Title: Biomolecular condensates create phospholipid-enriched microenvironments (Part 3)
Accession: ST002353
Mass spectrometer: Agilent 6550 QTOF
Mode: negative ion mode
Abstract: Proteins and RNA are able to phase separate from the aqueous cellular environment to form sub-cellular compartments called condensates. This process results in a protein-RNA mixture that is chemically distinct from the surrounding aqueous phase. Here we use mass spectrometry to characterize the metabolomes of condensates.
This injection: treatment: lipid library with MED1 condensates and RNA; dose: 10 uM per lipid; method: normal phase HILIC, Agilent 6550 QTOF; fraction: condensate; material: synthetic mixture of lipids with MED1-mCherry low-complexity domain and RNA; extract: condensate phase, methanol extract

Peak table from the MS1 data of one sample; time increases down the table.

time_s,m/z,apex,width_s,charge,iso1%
1585,421.105,7.6e3,11,-,-
1586,341.009,1.4e4,125,-,-
1586,287.036,9.2e3,36,-,-
1587,115.004,9.3e3,38,-,-
1588,252.004,1.2e4,97,-,-
1588,145.014,1.1e4,47,-,-
1588,147.030,9.4e3,12,-,-
1589,296.009,1.6e4,129,-,-
1589,154.063,1.1e4,74,-,-
1589,113.989,9.1e3,7,-,-
1590,176.999,1.1e4,15,-,-
1590,87.008,9.9e3,46,-,-
1590,259.078,8.9e3,48,-,-
1591,303.054,1.6e4,91,-,-
1591,208.142,1.5e4,145,-,-
1591,235.161,1.3e4,126,-,-
1591,55.018,9.9e3,63,-,-
1591,230.988,8.1e3,48,-,-
1592,971.198,9.2e3,34,-,-
1592,387.021,8.4e3,42,-,-
1593,949.217,8.5e3,30,-,-
1594,187.096,9.7e3,62,-,-
1595,249.185,1.1e4,76,-,-
1595,289.030,1.0e4,7,-,-
1595,345.151,9.9e3,53,-,-
1596,100.012,9.7e3,50,-,-
1599,165.020,1.0e4,43,-,-
1602,132.014,9.2e3,34,-,-
1603,275.056,1.2e4,82,-,-
1603,115.040,1.1e4,78,-,-
1603,202.999,8.9e3,10,-,-
1604,177.016,1.9e4,64,-,-
1604,633.186,1.1e4,86,-,-
1604,203.035,8.9e3,9,-,-
1604,289.031,8.6e3,4,-,-
1604,295.180,8.3e3,8,-,-
1605,103.023,1.9e4,59,-,-
1606,133.010,1.4e4,132,-,-
1607,206.014,9.5e3,9,-,-
1608,309.034,1.2e4,74,-,-
1608,231.139,9.3e3,8,-,-
1609,141.092,1.2e4,84,-,-
1610,347.003,1.1e4,82,-,-
1611,308.998,1.1e4,97,-,-
1613,328.083,1.0e4,8,-,-
1613,248.040,9.9e3,64,-,-
1613,153.014,9.6e3,8,-,-
1614,623.130,1.0e4,61,-,-
1614,151.077,9.1e3,8,-,-
1615,145.014,1.2e4,15,-,-
1616,176.999,1.1e4,14,-,-
1617,234.082,9.9e3,10,-,-
1618,335.045,1.3e4,156,-,-
1619,130.994,1.8e4,13,-,-
1619,207.010,1.1e4,88,-,-
1620,294.984,1.3e4,118,-,-
1620,208.996,1.1e4,12,-,-
1621,957.182,1.9e4,159,-,-
1621,154.062,1.0e4,8,-,-
1621,151.076,9.7e3,9,-,-
1622,187.062,1.1e4,87,-,-
1622,223.010,9.4e3,15,-,-
1624,115.040,9.7e3,6,-,-
1625,185.155,1.4e4,137,-,-
1625,115.076,1.2e4,93,-,-
1625,249.185,1.0e4,8,-,-
1625,383.206,9.7e3,11,-,-
1626,180.990,1.1e4,12,-,-
1627,289.245,1.2e4,8,-,-
1627,297.170,1.2e4,8,-,-
1632,641.152,1.5e4,114,-,-
1632,345.999,1.4e4,129,-,-
1634,205.024,1.0e4,15,-,-
1635,208.995,1.2e4,12,-,-
1640,326.992,1.3e4,45,-,-
1640,155.071,1.2e4,11,-,-
1642,209.154,1.1e4,115,-,-
1643,275.057,1.1e4,12,-,-
1645,231.049,1.2e4,121,-,-
1647,288.034,1.0e4,5,-,-
1647,142.995,1.0e4,7,-,-
1650,193.010,1.6e4,12,-,-
1653,303.054,1.5e4,71,-,-
1653,289.243,1.3e4,12,-,-
1663,207.010,1.1e4,9,-,-
1666,256.236,1.1e4,7,-,-
1670,936.204,1.3e4,117,-,-
1670,266.019,1.1e4,6,-,-
1671,354.031,1.3e4,30,-,-
1674,177.015,2.0e4,114,-,-
1680,289.257,1.4e4,17,-,-
1680,326.992,1.2e4,6,-,-
1680,266.018,1.2e4,5,-,-
1683,265.180,1.3e4,21,-,-
1692,193.010,1.7e4,12,-,-
1694,208.142,1.4e4,30,-,-
1694,157.089,1.2e4,13,-,-
1695,192.015,1.5e4,7,-,-
1696,256.236,1.2e4,8,-,-
1697,188.025,1.2e4,8,-,-
1698,130.994,1.8e4,9,-,-
1699,133.010,1.4e4,18,-,-
1700,257.139,1.4e4,156,-,-
1702,179.071,1.3e4,7,-,-
1708,193.011,1.6e4,11,-,-
1709,295.156,1.3e4,8,-,-
1710,188.025,1.2e4,16,-,-
1711,194.090,1.3e4,12,-,-
1716,185.154,1.3e4,5,-,-
1718,257.139,1.3e4,20,-,-
1718,399.200,1.3e4,20,-,-
1719,130.994,1.8e4,9,-,-
1719,75.009,1.5e4,174,-,-
1722,208.142,1.3e4,15,-,-
1728,289.254,1.5e4,10,-,-
